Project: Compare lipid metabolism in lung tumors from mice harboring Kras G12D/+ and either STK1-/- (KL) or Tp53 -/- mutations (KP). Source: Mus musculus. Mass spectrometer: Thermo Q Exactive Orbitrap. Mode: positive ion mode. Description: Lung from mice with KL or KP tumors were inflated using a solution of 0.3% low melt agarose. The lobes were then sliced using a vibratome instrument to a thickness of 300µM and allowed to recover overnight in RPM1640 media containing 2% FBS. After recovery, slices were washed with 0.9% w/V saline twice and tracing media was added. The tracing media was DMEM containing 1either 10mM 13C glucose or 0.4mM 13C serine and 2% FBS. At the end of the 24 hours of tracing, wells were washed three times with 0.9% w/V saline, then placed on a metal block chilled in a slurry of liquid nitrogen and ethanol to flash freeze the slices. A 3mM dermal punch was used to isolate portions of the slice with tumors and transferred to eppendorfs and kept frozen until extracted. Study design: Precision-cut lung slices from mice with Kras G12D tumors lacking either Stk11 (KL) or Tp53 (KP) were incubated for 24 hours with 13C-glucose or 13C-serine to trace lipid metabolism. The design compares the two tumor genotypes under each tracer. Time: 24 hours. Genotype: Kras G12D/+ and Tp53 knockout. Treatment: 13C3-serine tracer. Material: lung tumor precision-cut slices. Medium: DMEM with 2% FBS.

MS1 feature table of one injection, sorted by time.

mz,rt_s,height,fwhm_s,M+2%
1465.169,725,6.4e6,4,57
778.537,725,1.3e6,6,-
1408.073,726,5.1e6,4,53
1440.098,726,1.9e6,4,-
752.556,726,1.7e6,4,-
1425.109,726,1.1e6,4,-
744.329,727,1.9e6,8,-
724.999,727,1.9e6,8,-
1441.100,727,1.4e6,8,-
734.356,727,9.1e5,3,-
610.183,728,1.0e6,3,-
769.582,729,3.0e6,3,-
739.581,729,1.8e6,6,-
1506.146,729,4.0e6,6,-
1496.049,729,3.0e6,4,-
1438.121,729,2.7e6,4,-
1514.094,729,2.4e6,5,-
770.509,729,1.4e6,5,-
1426.084,730,3.7e6,4,-
794.625,730,2.3e6,6,-
1550.152,730,2.2e6,5,-
551.503,731,1.2e6,6,-
1532.145,731,2.4e6,5,-
1507.091,731,9.0e5,9,-
754.537,732,6.6e6,5,-
747.512,732,2.4e6,4,-
731.541,732,1.6e6,7,-
607.508,732,1.5e6,6,-
1490.095,732,4.6e6,4,-
795.599,732,1.2e6,5,-
583.508,733,5.7e6,4,-
1434.089,733,5.2e6,6,53
1416.042,733,2.6e6,3,-
1511.161,733,1.8e6,3,-
861.668,733,1.6e6,5,-
1480.069,733,1.4e6,6,-
759.628,733,1.3e6,7,-
1506.088,733,1.1e6,13,-
707.514,733,9.0e5,2,-
816.589,733,4.4e6,4,-
746.508,733,4.2e6,6,-
730.538,733,3.1e6,6,-
1498.063,733,2.0e6,8,-
1534.156,733,1.9e6,5,99
860.806,733,9.3e5,3,-
502.292,733,9.1e5,5,-
1479.153,734,6.9e6,5,-
572.582,734,1.2e6,6,-
559.508,734,1.1e6,8,-
1492.109,734,4.2e6,4,-
717.526,734,1.8e6,13,-
669.334,734,1.6e6,5,-
822.600,734,1.6e6,8,-
1551.154,734,1.6e6,8,-
758.625,735,4.7e6,6,-
553.568,735,4.0e6,6,-
1400.048,735,1.6e6,3,-
1512.172,735,1.4e6,4,-
1508.104,735,6.8e6,6,-
571.578,735,2.8e6,6,-
1427.063,736,4.0e6,5,-
1534.119,736,3.3e6,6,-
546.524,736,1.6e6,6,-
722.510,736,1.2e6,9,-
1552.167,736,6.3e6,6,-
780.552,736,1.2e6,9,-
770.870,736,1.1e6,6,-
1442.057,737,6.2e6,7,-
1578.183,737,2.3e6,10,-
564.534,737,1.3e6,7,-
1466.056,737,1.2e6,12,-
561.523,737,9.7e5,4,-
1535.122,737,3.1e6,8,-
1500.075,737,2.0e6,7,-
1492.130,738,2.8e6,6,-
585.524,738,2.6e6,7,-
1452.102,738,2.4e6,7,-
1418.057,738,2.3e6,6,87
1428.073,738,2.0e6,6,-
773.528,738,9.8e5,7,-
861.808,738,7.0e5,8,-
1437.110,738,6.5e5,4,-
1476.073,738,5.4e6,9,-
1436.066,738,2.6e6,4,51
753.551,738,2.4e6,4,-
1466.113,738,1.3e6,6,-
609.524,738,1.1e6,13,-
577.519,739,5.1e6,6,11
798.540,739,1.2e6,6,-
1554.182,739,6.7e6,6,53
1468.073,739,3.9e6,6,-
521.456,739,1.8e6,5,-
1454.106,739,1.5e6,8,-
1467.059,739,1.2e6,9,-
585.493,739,7.1e5,6,-
818.569,739,6.6e5,3,-
1508.162,740,4.3e6,5,47
1501.084,740,1.9e6,7,-
1560.137,740,1.7e6,7,-
812.543,740,1.6e6,12,-
717.628,740,1.5e6,9,-
789.679,740,1.1e6,8,-
971.788,740,8.6e5,5,-
705.591,740,6.3e5,6,-
730.574,740,4.0e6,7,-
791.561,740,3.3e6,9,-
1563.207,740,1.6e6,4,51
1529.129,740,1.4e6,5,-
973.795,740,1.0e6,7,-
1584.136,740,9.3e5,3,-
688.527,741,3.6e6,5,-
1513.136,741,3.6e6,10,-
823.747,741,2.4e6,10,-
1482.146,741,1.8e6,5,47
820.737,741,1.7e6,6,-
778.564,741,1.4e6,9,-
557.496,741,9.2e5,4,-
840.574,741,8.1e5,3,-
1132.771,741,7.8e5,3,-
698.594,741,7.1e5,10,-
1568.162,741,5.2e6,6,-
556.493,741,1.3e6,5,-
994.784,741,1.3e6,9,-
1511.086,741,1.3e6,3,-
1586.149,741,1.3e6,5,-
860.805,741,1.1e6,8,-
970.785,741,9.4e5,9,-
1628.200,741,8.2e5,4,-
809.778,741,6.7e5,4,-
861.668,742,2.8e6,5,26
875.770,742,2.4e6,8,-
802.625,742,2.0e6,4,-
1538.195,742,1.1e6,5,-
817.610,742,1.1e6,4,-
896.769,742,1.0e6,8,-
708.544,742,7.1e5,11,-
638.608,742,6.9e5,4,-
798.600,743,4.9e6,6,21
1552.125,743,3.1e6,4,-
1526.112,743,2.7e6,4,102
814.534,743,2.1e6,4,-
1668.193,743,1.5e6,4,-
1504.126,743,1.4e6,5,-
1558.119,743,1.4e6,5,-
697.591,743,1.3e6,10,-
1498.116,743,7.4e5,4,-
932.846,743,7.3e5,5,-
745.621,743,6.3e6,5,-
732.590,743,5.1e6,6,-
800.558,743,2.5e6,4,-
630.509,743,2.4e6,5,-
1580.199,743,2.4e6,6,36
1562.149,743,2.4e6,4,49
704.559,743,2.2e6,5,-
1538.148,743,2.0e6,6,-
1626.145,743,1.8e6,3,57
856.581,743,1.7e6,4,-
1542.088,743,1.2e6,4,-
922.776,743,1.1e6,5,-
1590.229,743,9.8e5,5,-
605.550,743,9.8e5,12,-
911.825,743,7.0e5,3,-
1644.194,744,3.9e6,4,87
1584.097,744,2.6e6,3,92
1536.132,744,2.6e6,11,-
651.534,744,2.2e6,5,-
804.591,744,1.9e6,5,-
788.675,744,1.9e6,9,-
1516.073,744,1.9e6,4,-
690.543,744,1.7e6,6,-
534.524,744,1.6e6,4,-
1604.198,744,1.5e6,8,52
821.741,744,1.2e6,15,-
934.821,744,1.2e6,8,-
827.654,744,1.1e6,12,-
808.774,744,1.0e6,7,-
765.524,744,9.2e5,9,-
845.607,744,7.8e5,4,-
762.543,744,7.0e6,7,-
1548.184,744,5.4e6,6,-
552.534,744,1.4e6,5,-
997.795,744,1.1e6,9,-
1506.136,744,1.0e6,4,-
1614.227,744,9.4e5,5,-
828.610,744,8.2e5,5,-
713.551,744,7.1e5,9,-
1602.144,745,5.0e6,4,73
1339.872,745,1.4e6,4,-
1539.153,745,1.3e6,6,68
1589.220,745,1.1e6,6,-
535.527,745,9.1e5,3,-
844.621,745,8.3e5,3,-
780.589,745,6.2e6,7,-
832.582,745,3.8e6,5,-
1558.170,745,3.7e6,5,52
773.614,745,9.5e5,8,-
627.514,745,8.9e5,4,-
1560.096,746,5.7e6,4,57
1494.087,746,4.3e6,5,-
1534.177,746,3.4e6,6,47
